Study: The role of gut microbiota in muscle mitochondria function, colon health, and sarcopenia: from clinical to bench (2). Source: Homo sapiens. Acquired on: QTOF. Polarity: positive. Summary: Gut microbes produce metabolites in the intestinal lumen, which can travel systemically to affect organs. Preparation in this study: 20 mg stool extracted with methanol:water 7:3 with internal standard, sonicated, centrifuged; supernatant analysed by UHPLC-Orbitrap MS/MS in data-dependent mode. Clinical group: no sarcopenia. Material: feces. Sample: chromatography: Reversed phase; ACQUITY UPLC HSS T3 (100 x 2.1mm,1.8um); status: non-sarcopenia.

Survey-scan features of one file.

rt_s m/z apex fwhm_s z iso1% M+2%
184 180.066 6.9e2 3 - - -
184 218.012 4.5e2 2 - - -
184 143.072 3.9e2 2 - - -
184 122.965 2.6e2 3 - - -
185 168.033 2.9e2 2 - - -
185 532.216 3.7e2 2 - - -
186 130.065 5.0e2 9 - - -
186 295.079 4.7e2 2 - - -
186 306.134 4.6e2 2 - - -
187 149.096 5.6e2 17 - - -
187 123.081 4.5e2 7 - - -
187 107.086 4.4e2 12 - - -
188 169.123 5.5e2 24 - - -
188 125.096 2.8e2 5 - - -
188 307.115 2.9e2 7 - - -
189 223.094 8.6e2 22 - - -
189 95.049 9.1e2 54 - - -
189 221.076 5.3e2 6 - - -
189 137.097 4.6e2 31 - - -
189 126.999 3.7e2 7 - - -
189 165.131 3.1e2 4 - - -
190 244.096 5.7e2 2 - - -
190 356.185 3.8e2 2 - - -
190 289.939 3.3e2 10 - - -
191 356.150 3.8e2 2 - - -
191 259.939 3.4e2 16 - - -
191 302.155 3.4e2 7 - - -
191 86.061 2.9e2 4 - - -
191 80.948 2.7e2 6 - - -
191 266.174 4.5e2 2 - - -
192 252.123 3.8e2 2 - - -
192 201.196 5.5e2 3 - - -
192 253.143 4.8e2 25 - - -
192 135.081 3.0e2 4 - - -
193 215.126 6.4e2 13 - - -
193 169.083 6.1e2 7 - - -
193 107.967 5.0e2 75 - - -
193 362.241 4.4e2 4 - - -
193 85.029 2.5e2 11 - - -
194 446.260 4.7e2 2 - - -
194 185.116 8.8e2 4 - - -
194 453.209 8.5e2 2 - - -
194 211.133 8.1e2 22 - - -
194 158.118 6.7e2 2 - - -
194 179.107 4.0e2 9 - - -
194 279.121 2.9e2 5 - - -
194 181.123 2.7e2 5 - - -
195 415.253 7.5e2 2 - - -
195 283.110 6.3e2 3 - - -
195 215.175 6.3e2 2 - - -
195 251.126 5.5e2 22 - - -
195 239.090 2.5e2 2 - - -
195 100.076 3.4e2 3 - - -
196 113.060 7.4e2 41 - - -
196 258.207 7.0e2 2 - - -
196 241.099 5.8e2 5 - - -
196 281.136 4.5e2 5 - - -
196 137.060 3.0e2 2 - - -
196 193.122 2.8e2 5 - - -
196 283.152 2.6e2 3 - - -
196 91.055 4.1e2 5 - - -
196 223.133 3.6e2 6 - - -
196 240.987 2.8e2 9 - - -
197 293.099 5.7e2 3 - - -
199 273.136 4.6e2 2 - - -
199 53.020 4.0e2 15 - - -
199 333.149 4.4e2 3 - - -
201 387.155 2.7e2 4 - - -
202 279.170 7.5e2 3 - - -
202 282.134 5.1e2 2 - - -
202 188.128 4.1e2 2 - - -
203 497.234 6.7e2 2 - - -
203 268.063 5.0e2 2 - - -
204 206.129 4.9e2 3 - - -
204 131.930 3.5e2 11 - - -
204 74.932 3.0e2 7 - - -
205 182.082 7.9e2 2 - - -
205 281.092 6.1e2 5 - - -
205 213.043 3.7e2 3 - - -
206 191.022 3.4e2 3 - - -
207 232.153 6.8e2 2 - - -
207 493.280 3.8e2 2 - - -
207 555.251 3.7e2 2 - - -
207 130.159 2.8e2 10 - - -
208 285.131 7.6e2 3 - - -
208 265.105 6.6e2 24 - - -
208 153.091 4.6e2 40 - - -
208 259.939 3.5e2 4 - - -
208 94.041 4.7e2 106 - - -
208 243.121 4.1e2 8 - - -
208 70.981 3.5e2 14 - - -
208 193.084 3.0e2 4 - - -
209 165.090 7.3e2 25 - - -
209 169.122 2.8e2 6 - - -
211 541.261 4.5e2 2 - - -
211 191.107 4.9e2 20 - - -
211 321.130 3.0e2 7 - - -
212 128.050 8.2e2 3 - - -
212 106.505 6.3e2 2 - - -
212 236.029 6.1e2 3 - - -
